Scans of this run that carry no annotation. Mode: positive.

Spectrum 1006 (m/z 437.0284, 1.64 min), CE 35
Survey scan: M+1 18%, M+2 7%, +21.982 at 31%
Peak	MZ	Intensity
1	98.955	178
2	116.966	559
3	134.999	273
4	160.016	233
5	161.022	999
6	162.028	250
7	185.995	551
8	187.001	782
9	205.079	208
10	229.045	352
11	230.051	436
12	231.058	343
13	233.073	486
14	241.023	487
15	255.024	227
16	259.053	229
17	277.063	166
18	393.038	162

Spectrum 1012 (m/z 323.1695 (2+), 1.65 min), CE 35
Peak	MZ	Intensity
1	70.065	146
2	72.081	480
3	84.044	430
4	102.055	787
5	116.070	163
6	129.102	226
7	155.081	293
8	158.092	120
9	169.061	95
10	173.092	999
11	174.970	75
12	175.119	394
13	201.087	436
14	243.145	122
15	331.209	71
16	388.230	90
17	445.252	673
18	446.254	138

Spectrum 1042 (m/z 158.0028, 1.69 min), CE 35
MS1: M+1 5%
Peak	MZ	Intensity
1	54.947	43
2	56.965	37
3	58.065	25
4	60.986	200
5	63.002	36
6	70.065	44
7	70.942	24
8	75.935	35
9	78.997	999
10	80.945	108
11	95.085	26
12	97.007	855
13	98.955	30
14	106.992	469
15	111.968	30
16	116.966	97
17	125.002	207
18	139.982	28

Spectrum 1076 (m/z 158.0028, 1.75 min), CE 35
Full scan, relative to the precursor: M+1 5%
Peak	MZ	Intensity
1	43.018	27
2	54.947	46
3	56.965	24
4	58.065	25
5	60.986	207
6	63.002	39
7	70.065	32
8	70.942	34
9	75.935	38
10	78.997	999
11	80.945	162
12	97.007	884
13	98.955	46
14	106.992	487
15	111.968	46
16	116.966	104
17	125.002	204
18	139.982	36

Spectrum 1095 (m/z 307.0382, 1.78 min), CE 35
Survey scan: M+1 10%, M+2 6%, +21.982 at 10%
Peak	MZ	Intensity
1	57.030	127
2	58.036	445
3	80.945	175
4	98.955	198
5	105.048	128
6	116.966	520
7	153.972	337
8	154.978	634
9	155.985	589
10	171.983	451
11	172.989	907
12	173.995	999
13	200.984	77
14	201.990	162
15	202.996	915
16	213.014	166
17	259.019	88
18	260.026	95

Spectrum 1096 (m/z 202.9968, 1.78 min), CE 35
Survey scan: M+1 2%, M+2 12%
Peak	MZ	Intensity
1	55.018	29
2	56.024	261
3	56.965	61
4	57.030	612
5	58.036	341
6	64.950	40
7	80.945	999
8	93.069	37
9	98.955	428
10	102.091	65
11	108.022	36
12	116.966	934
13	153.972	68
14	154.978	148
15	155.984	72
16	171.983	118
17	172.989	264
18	173.995	130

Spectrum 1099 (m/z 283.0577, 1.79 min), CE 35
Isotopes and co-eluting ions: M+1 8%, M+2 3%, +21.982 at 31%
Peak	MZ	Intensity
1	56.965	844
2	57.030	51
3	58.036	52
4	89.059	79
5	113.994	488
6	116.966	71
7	132.005	330
8	150.015	79
9	158.993	69
10	160.000	231
11	161.006	286
12	172.989	55
13	177.004	74
14	178.010	313
15	179.016	999
16	196.021	62
17	197.027	311
18	202.997	73

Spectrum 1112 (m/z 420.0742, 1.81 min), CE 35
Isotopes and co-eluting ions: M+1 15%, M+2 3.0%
Peak	MZ	Intensity
1	83.962	40
2	101.973	58
3	102.979	64
4	120.990	163
5	130.974	91
6	146.969	34
7	147.978	76
8	148.985	877
9	149.991	198
10	164.979	237
11	182.990	30
12	192.974	28
13	193.981	310
14	210.985	47
15	211.991	999
16	298.022	70
17	316.032	160
18	334.043	25

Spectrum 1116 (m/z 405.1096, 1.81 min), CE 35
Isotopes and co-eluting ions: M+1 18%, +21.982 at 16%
Peak	MZ	Intensity
1	56.965	51
2	113.994	21
3	158.993	33
4	160.000	106
5	161.006	402
6	177.004	32
7	178.010	117
8	179.016	999
9	196.021	31
10	197.027	253
11	202.997	81
12	253.933	52
13	265.047	42
14	283.057	427
15	301.068	40

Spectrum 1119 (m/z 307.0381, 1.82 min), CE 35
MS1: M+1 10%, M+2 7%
Peak	MZ	Intensity
1	58.036	642
2	116.027	205
3	116.966	530
4	117.966	448
5	123.990	199
6	133.031	276
7	134.038	319
8	155.977	194
9	171.983	390
10	172.989	676
11	173.989	999
12	173.996	375
13	174.996	749
14	181.049	262
15	202.997	478
16	203.997	759
17	266.072	210
18	267.080	220

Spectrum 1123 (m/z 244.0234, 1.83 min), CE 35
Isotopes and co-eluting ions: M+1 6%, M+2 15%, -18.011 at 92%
Peak	MZ	Intensity
1	56.024	101
2	57.030	286
3	58.036	255
4	80.945	769
5	98.955	465
6	116.966	999
7	139.982	387
8	140.988	66
9	153.972	219
10	154.978	417
11	155.984	378
12	171.982	311
13	172.989	628
14	173.995	542
15	196.005	121
16	197.011	181
17	201.990	101
18	202.996	329

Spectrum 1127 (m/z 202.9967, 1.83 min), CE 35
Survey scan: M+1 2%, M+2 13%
Peak	MZ	Intensity
1	43.018	23
2	55.054	31
3	55.934	22
4	56.024	194
5	56.965	38
6	57.030	389
7	58.036	213
8	58.995	33
9	80.945	602
10	98.955	139
11	102.091	25
12	108.022	23
13	116.966	999
14	117.027	44
15	171.982	180
16	172.989	310
17	173.995	114

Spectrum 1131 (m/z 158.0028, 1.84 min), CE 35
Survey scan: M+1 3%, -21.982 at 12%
Peak	MZ	Intensity
1	43.018	41
2	54.947	42
3	55.934	30
4	60.986	187
5	63.002	31
6	70.065	69
7	70.941	42
8	75.935	38
9	78.997	999
10	80.945	110
11	95.085	36
12	97.007	891
13	98.060	49
14	98.955	27
15	106.992	491
16	115.970	32
17	116.966	90
18	125.002	232

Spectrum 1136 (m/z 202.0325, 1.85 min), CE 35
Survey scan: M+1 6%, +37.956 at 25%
Peak	MZ	Intensity
1	42.913	97
2	55.934	97
3	56.024	226
4	56.942	114
5	56.965	999
6	57.030	289
7	58.036	202
8	72.937	165
9	79.948	198
10	80.945	444
11	102.091	348
12	104.861	102
13	114.971	146
14	115.970	179
15	116.966	427
16	132.969	125
17	172.805	98
18	179.016	166

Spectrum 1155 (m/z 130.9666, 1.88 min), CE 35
Peak	MZ	Intensity
1	44.049	354
2	59.900	290
3	86.096	999
4	104.987	348

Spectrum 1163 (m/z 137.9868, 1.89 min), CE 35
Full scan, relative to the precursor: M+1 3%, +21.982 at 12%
Peak	MZ	Intensity
1	55.934	54
2	67.054	21
3	78.949	999
4	81.070	63
5	95.085	28
6	96.960	235
7	114.970	657
8	137.986	110

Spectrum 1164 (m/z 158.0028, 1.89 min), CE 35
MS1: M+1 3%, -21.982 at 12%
Peak	MZ	Intensity
1	43.018	40
2	54.947	43
3	55.934	28
4	60.986	210
5	63.002	29
6	70.065	69
7	70.942	32
8	78.997	999
9	80.945	119
10	95.085	32
11	97.007	870
12	98.060	50
13	98.955	32
14	106.992	508
15	111.968	32
16	116.966	71
17	125.002	216
18	139.982	40

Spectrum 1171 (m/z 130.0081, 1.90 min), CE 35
Peak	MZ	Intensity
1	53.900	444
2	59.969	470
3	60.986	999
4	78.997	850
5	84.044	701
6	84.081	789
7	97.007	950
8	107.883	497

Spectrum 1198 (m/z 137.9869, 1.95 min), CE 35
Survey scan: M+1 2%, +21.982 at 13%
Peak	MZ	Intensity
1	55.934	49
2	78.949	999
3	81.069	59
4	95.085	32
5	96.960	202
6	110.060	39
7	114.970	553
8	137.986	115

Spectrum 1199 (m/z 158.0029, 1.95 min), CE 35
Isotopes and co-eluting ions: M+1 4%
Peak	MZ	Intensity
1	43.018	29
2	54.947	48
3	55.934	31
4	57.070	29
5	60.986	209
6	63.002	35
7	70.065	37
8	70.941	43
9	75.935	28
10	78.997	999
11	80.945	99
12	97.007	864
13	98.955	42
14	106.992	488
15	111.968	49
16	116.966	99
17	125.002	217
18	139.982	28

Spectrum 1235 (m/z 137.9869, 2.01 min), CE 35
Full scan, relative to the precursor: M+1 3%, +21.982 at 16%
Peak	MZ	Intensity
1	55.934	40
2	61.947	23
3	65.038	31
4	67.054	32
5	78.949	999
6	81.070	64
7	83.977	21
8	95.085	28
9	96.960	192
10	114.970	557
11	137.986	105

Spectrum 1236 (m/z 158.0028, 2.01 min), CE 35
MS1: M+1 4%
Peak	MZ	Intensity
1	41.038	26
2	43.018	25
3	54.947	77
4	55.934	33
5	57.070	32
6	60.986	224
7	63.002	36
8	70.065	26
9	70.942	40
10	75.935	28
11	78.997	999
12	80.945	110
13	97.007	909
14	98.955	36
15	106.992	513
16	111.968	69
17	116.966	98
18	125.002	214

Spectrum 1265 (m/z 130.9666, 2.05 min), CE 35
Peak	MZ	Intensity
1	41.038	508
2	43.018	531
3	44.049	351
4	75.026	583
5	86.096	999
6	95.913	364
7	126.891	357

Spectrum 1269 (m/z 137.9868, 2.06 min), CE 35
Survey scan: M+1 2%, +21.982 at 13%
Peak	MZ	Intensity
1	55.934	32
2	65.038	22
3	67.054	28
4	78.949	866
5	81.070	60
6	95.085	38
7	96.960	165
8	110.060	34
9	114.970	999
10	137.986	154

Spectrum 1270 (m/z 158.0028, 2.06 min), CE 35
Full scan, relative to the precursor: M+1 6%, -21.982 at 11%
Peak	MZ	Intensity
1	43.018	33
2	54.947	76
3	60.986	214
4	63.002	38
5	70.065	40
6	70.941	55
7	75.935	23
8	78.997	999
9	79.949	27
10	80.945	127
11	95.085	27
12	97.007	864
13	98.955	53
14	106.992	517
15	111.968	44
16	116.966	112
17	125.002	219
18	139.982	22

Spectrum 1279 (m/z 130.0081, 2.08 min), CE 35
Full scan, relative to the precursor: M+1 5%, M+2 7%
Peak	MZ	Intensity
1	60.986	588
2	78.997	999
3	84.081	609
4	97.007	814

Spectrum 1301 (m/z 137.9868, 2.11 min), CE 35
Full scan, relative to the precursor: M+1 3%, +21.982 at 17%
Peak	MZ	Intensity
1	55.934	31
2	67.054	21
3	78.949	999
4	81.070	63
5	95.085	50
6	96.960	222
7	114.970	611
8	137.986	119

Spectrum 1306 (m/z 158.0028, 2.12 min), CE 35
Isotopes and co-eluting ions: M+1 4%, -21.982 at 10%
Peak	MZ	Intensity
1	54.947	37
2	55.934	31
3	60.986	73
4	70.941	49
5	78.997	410
6	80.945	64
7	97.007	999
8	106.992	234
9	111.968	34
10	116.966	69
11	125.002	231

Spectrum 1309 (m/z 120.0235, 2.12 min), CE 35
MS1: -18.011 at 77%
Peak	MZ	Intensity
1	42.034	30
2	55.002	22
3	56.049	39
4	60.958	26
5	60.986	284
6	61.040	21
7	65.038	40
8	74.060	38
9	78.997	999
10	91.054	30
11	92.049	34
12	95.920	21
13	97.007	990
14	102.013	147
15	103.054	34
16	120.023	292

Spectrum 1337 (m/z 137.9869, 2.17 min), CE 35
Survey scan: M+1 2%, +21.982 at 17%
Peak	MZ	Intensity
1	55.934	30
2	67.054	22
3	78.949	999
4	81.069	45
5	95.085	34
6	96.960	171
7	114.970	581
8	137.986	133

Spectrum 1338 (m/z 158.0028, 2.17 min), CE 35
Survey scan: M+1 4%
Peak	MZ	Intensity
1	41.039	24
2	43.018	30
3	54.947	72
4	55.934	32
5	60.986	225
6	63.002	43
7	67.054	25
8	70.941	59
9	78.997	999
10	80.945	124
11	95.085	28
12	97.007	865
13	98.955	54
14	106.992	486
15	111.968	67
16	116.966	76
17	125.002	204
18	139.982	30

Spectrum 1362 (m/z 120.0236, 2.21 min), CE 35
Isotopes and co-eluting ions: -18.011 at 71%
Peak	MZ	Intensity
1	42.034	26
2	42.985	23
3	56.049	47
4	56.965	29
5	59.930	25
6	60.986	270
7	65.038	40
8	74.060	47
9	78.997	999
10	79.018	24
11	88.004	25
12	92.057	23
13	97.007	981
14	98.857	21
15	102.013	129
16	120.023	338

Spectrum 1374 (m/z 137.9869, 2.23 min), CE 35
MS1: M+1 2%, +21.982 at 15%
Peak	MZ	Intensity
1	55.934	27
2	78.949	999
3	81.070	43
4	95.085	39
5	96.960	203
6	114.970	570
7	137.986	119

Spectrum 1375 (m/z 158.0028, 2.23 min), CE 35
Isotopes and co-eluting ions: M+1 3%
Peak	MZ	Intensity
1	43.018	30
2	54.947	78
3	55.934	33
4	60.986	211
5	63.002	55
6	70.065	26
7	70.941	50
8	75.935	27
9	78.997	999
10	79.949	26
11	80.945	118
12	97.007	898
13	98.955	45
14	106.992	578
15	111.968	66
16	116.966	73
17	125.002	229
18	139.982	26

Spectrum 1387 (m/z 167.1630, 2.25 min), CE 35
Peak	MZ	Intensity
1	42.034	107
2	43.018	47
3	56.965	185
4	64.950	84
5	79.054	41
6	79.949	127
7	80.945	462
8	84.959	999
9	97.959	46
10	98.955	140
11	102.970	68
12	115.970	112
13	116.966	361
14	121.157	40
15	139.982	83
16	149.044	37
17	151.024	30
18	167.162	44

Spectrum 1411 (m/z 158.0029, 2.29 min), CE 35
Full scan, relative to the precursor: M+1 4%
Peak	MZ	Intensity
1	42.034	33
2	43.018	37
3	54.947	92
4	55.934	29
5	60.986	232
6	63.002	34
7	70.065	34
8	70.941	62
9	78.997	999
10	79.949	31
11	80.945	91
12	95.085	39
13	97.007	952
14	98.955	40
15	106.992	540
16	111.968	71
17	116.966	84
18	125.002	227

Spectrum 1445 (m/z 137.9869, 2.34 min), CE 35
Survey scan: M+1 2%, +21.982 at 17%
Peak	MZ	Intensity
1	55.934	20
2	78.949	999
3	81.070	55
4	95.085	31
5	96.960	179
6	114.970	594
7	137.986	114

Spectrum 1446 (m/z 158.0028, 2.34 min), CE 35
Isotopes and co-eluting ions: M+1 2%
Peak	MZ	Intensity
1	43.018	32
2	54.947	81
3	55.934	34
4	57.070	27
5	60.986	218
6	63.002	43
7	70.065	37
8	70.941	55
9	78.997	999
10	80.945	122
11	88.952	25
12	95.085	31
13	97.007	906
14	98.955	37
15	106.992	506
16	111.968	72
17	116.966	109
18	125.002	224

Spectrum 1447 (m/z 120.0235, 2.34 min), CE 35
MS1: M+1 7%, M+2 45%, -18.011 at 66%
Peak	MZ	Intensity
1	56.049	23
2	56.965	21
3	60.986	307
4	65.038	42
5	78.997	919
6	80.976	24
7	91.054	23
8	92.049	21
9	97.007	999
10	102.013	149
11	103.054	23
12	120.023	283

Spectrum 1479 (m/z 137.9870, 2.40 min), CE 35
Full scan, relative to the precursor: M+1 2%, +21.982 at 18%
Peak	MZ	Intensity
1	55.934	28
2	67.054	27
3	78.949	999
4	81.069	49
5	95.085	23
6	96.960	184
7	114.970	543
8	137.986	111

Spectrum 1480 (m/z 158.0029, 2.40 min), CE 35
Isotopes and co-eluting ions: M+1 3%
Peak	MZ	Intensity
1	43.018	37
2	54.947	108
3	55.934	35
4	57.070	26
5	60.986	236
6	63.002	46
7	70.065	28
8	70.942	69
9	78.997	999
10	79.949	32
11	80.945	137
12	95.085	27
13	97.007	905
14	98.955	52
15	106.992	520
16	111.968	61
17	116.966	100
18	125.002	205

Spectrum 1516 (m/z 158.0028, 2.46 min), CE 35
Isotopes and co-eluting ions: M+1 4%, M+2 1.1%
Peak	MZ	Intensity
1	42.034	23
2	43.018	29
3	54.947	79
4	55.934	31
5	60.986	217
6	63.002	41
7	70.065	24
8	70.941	66
9	78.997	999
10	79.949	29
11	80.945	119
12	97.007	836
13	98.955	32
14	106.992	498
15	111.968	64
16	115.970	23
17	116.966	99
18	125.002	214

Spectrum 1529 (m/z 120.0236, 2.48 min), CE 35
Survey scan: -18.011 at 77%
Peak	MZ	Intensity
1	42.034	31
2	42.985	24
3	56.049	31
4	60.986	303
5	65.038	47
6	74.060	25
7	78.997	960
8	79.018	20
9	91.054	33
10	92.049	23
11	92.057	40
12	97.007	999
13	102.013	143
14	120.023	296

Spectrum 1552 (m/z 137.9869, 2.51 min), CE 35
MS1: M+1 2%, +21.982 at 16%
Peak	MZ	Intensity
1	55.934	25
2	78.949	999
3	81.069	69
4	95.085	37
5	96.960	200
6	114.970	518
7	137.986	84

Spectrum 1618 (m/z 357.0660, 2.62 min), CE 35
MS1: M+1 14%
Peak	MZ	Intensity
1	73.047	999
2	74.046	45
3	74.050	62
4	75.043	168
5	91.057	660
6	92.057	55
7	93.054	157
8	116.966	57
9	156.997	970
10	157.997	52
11	184.992	815
12	197.028	117
13	203.002	282
14	243.034	144
15	271.029	119
16	287.006	119
17	287.251	55
18	357.067	139

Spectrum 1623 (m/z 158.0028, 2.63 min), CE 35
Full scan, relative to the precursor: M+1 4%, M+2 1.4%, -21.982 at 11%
Peak	MZ	Intensity
1	43.018	32
2	54.947	92
3	55.934	40
4	60.986	212
5	63.002	41
6	70.941	74
7	72.937	28
8	78.997	999
9	79.949	44
10	80.945	135
11	81.945	38
12	97.007	879
13	98.955	45
14	106.992	517
15	111.968	78
16	115.970	34
17	116.966	105
18	125.002	199

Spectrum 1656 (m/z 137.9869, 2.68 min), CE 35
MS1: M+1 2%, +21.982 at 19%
Peak	MZ	Intensity
1	41.038	22
2	55.934	28
3	67.054	31
4	78.949	999
5	81.070	72
6	95.085	28
7	96.960	192
8	114.970	665
9	137.986	126

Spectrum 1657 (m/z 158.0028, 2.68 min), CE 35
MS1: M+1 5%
Peak	MZ	Intensity
1	54.947	92
2	55.934	50
3	60.986	246
4	63.002	42
5	70.065	28
6	70.941	68
7	78.997	999
8	79.949	39
9	80.945	133
10	95.085	22
11	97.007	900
12	98.955	41
13	106.992	560
14	111.968	99
15	115.970	23
16	116.966	87
17	125.002	246
18	139.982	24

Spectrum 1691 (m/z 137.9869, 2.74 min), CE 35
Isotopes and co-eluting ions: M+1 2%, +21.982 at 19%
Peak	MZ	Intensity
1	55.934	24
2	61.947	20
3	67.054	22
4	78.949	969
5	79.054	21
6	81.070	29
7	95.085	37
8	96.960	161
9	110.059	21
10	114.970	999
11	137.986	110

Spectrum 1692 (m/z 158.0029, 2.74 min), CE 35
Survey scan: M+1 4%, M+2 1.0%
Peak	MZ	Intensity
1	43.018	21
2	54.947	88
3	55.934	45
4	57.070	27
5	60.986	238
6	63.002	42
7	70.065	24
8	70.942	52
9	78.997	999
10	79.949	32
11	80.945	131
12	88.952	23
13	97.007	832
14	98.955	33
15	106.992	518
16	111.968	66
17	116.966	82
18	125.002	231

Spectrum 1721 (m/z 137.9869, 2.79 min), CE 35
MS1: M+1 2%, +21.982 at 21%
Peak	MZ	Intensity
1	55.934	21
2	61.947	25
3	78.949	945
4	81.070	69
5	95.085	31
6	96.960	187
7	110.060	29
8	114.970	999
9	137.986	141

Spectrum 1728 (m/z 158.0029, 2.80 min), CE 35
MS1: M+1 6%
Peak	MZ	Intensity
1	43.018	36
2	46.029	25
3	54.947	106
4	55.934	34
5	60.986	210
6	63.002	41
7	70.065	29
8	70.941	63
9	78.997	999
10	79.948	31
11	80.945	111
12	95.085	30
13	97.007	838
14	98.955	32
15	106.992	532
16	111.968	63
17	116.966	79
18	125.002	231

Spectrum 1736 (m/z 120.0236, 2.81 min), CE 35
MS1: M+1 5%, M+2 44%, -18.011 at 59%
Peak	MZ	Intensity
1	45.033	26
2	56.049	29
3	56.965	30
4	60.958	21
5	60.986	313
6	65.038	46
7	74.060	23
8	78.997	999
9	92.049	24
10	92.057	28
11	97.007	999
12	102.013	181
13	120.023	336

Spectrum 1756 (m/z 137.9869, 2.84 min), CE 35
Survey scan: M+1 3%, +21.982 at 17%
Peak	MZ	Intensity
1	55.934	24
2	61.947	23
3	67.054	31
4	78.949	884
5	81.070	50
6	95.085	46
7	96.960	162
8	110.060	25
9	114.970	999
10	137.986	153

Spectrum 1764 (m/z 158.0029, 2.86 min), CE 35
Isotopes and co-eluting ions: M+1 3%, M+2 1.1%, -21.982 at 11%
Peak	MZ	Intensity
1	43.018	24
2	54.947	102
3	55.934	46
4	60.986	199
5	63.002	34
6	70.941	88
7	78.997	999
8	79.948	34
9	80.945	117
10	88.952	23
11	97.007	939
12	98.955	41
13	106.992	515
14	111.968	93
15	115.970	32
16	116.966	86
17	125.002	257
18	139.982	29

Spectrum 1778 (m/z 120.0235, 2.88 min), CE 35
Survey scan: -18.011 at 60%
Peak	MZ	Intensity
1	58.065	25
2	60.986	318
3	65.038	36
4	78.997	999
5	91.054	22
6	92.049	20
7	92.057	32
8	97.007	951
9	102.013	138
10	120.023	281

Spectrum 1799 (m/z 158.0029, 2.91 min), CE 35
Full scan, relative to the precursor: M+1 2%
Peak	MZ	Intensity
1	41.038	26
2	43.018	37
3	54.947	97
4	55.934	45
5	60.986	278
6	63.002	35
7	70.065	26
8	70.941	79
9	78.997	999
10	79.949	32
11	80.945	124
12	97.007	973
13	98.955	37
14	106.992	435
15	111.968	81
16	116.966	73
17	125.002	222
18	139.982	29

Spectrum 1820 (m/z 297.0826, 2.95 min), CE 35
Peak	MZ	Intensity
1	53.001	78
2	69.070	104
3	73.046	999
4	91.057	488
5	150.011	75
6	225.043	196
7	266.999	260
8	281.051	188
9	283.030	260

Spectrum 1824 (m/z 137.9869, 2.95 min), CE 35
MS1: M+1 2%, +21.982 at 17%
Peak	MZ	Intensity
1	67.054	22
2	78.949	999
3	81.069	58
4	95.085	27
5	96.960	194
6	110.059	25
7	114.970	580
8	137.986	104

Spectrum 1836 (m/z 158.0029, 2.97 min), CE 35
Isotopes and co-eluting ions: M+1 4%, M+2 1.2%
Peak	MZ	Intensity
1	43.018	40
2	54.947	92
3	55.934	41
4	60.986	231
5	63.002	47
6	70.065	25
7	70.941	74
8	78.997	999
9	79.949	34
10	80.945	126
11	88.952	21
12	97.007	881
13	98.955	35
14	106.992	516
15	111.968	71
16	116.966	83
17	125.002	213
18	139.982	22

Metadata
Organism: Homo sapiens
Mass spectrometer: Thermo Orbitrap Fusion Lumos Tribrid
Study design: Bone marrow serum from leukemia patients 28 days after CD19 CAR T cell therapy was profiled by untargeted metabolomics. The design compares long-term with short-term responders to find immunometabolic determinants of lasting response.
This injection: method: reversed-phase positive; treatment: CD19 CAR T cell therapy; clinical group: leukemia, short-term responder to CD19 CAR T therapy; time: day 28 after CAR T infusion; material: bone marrow serum
Data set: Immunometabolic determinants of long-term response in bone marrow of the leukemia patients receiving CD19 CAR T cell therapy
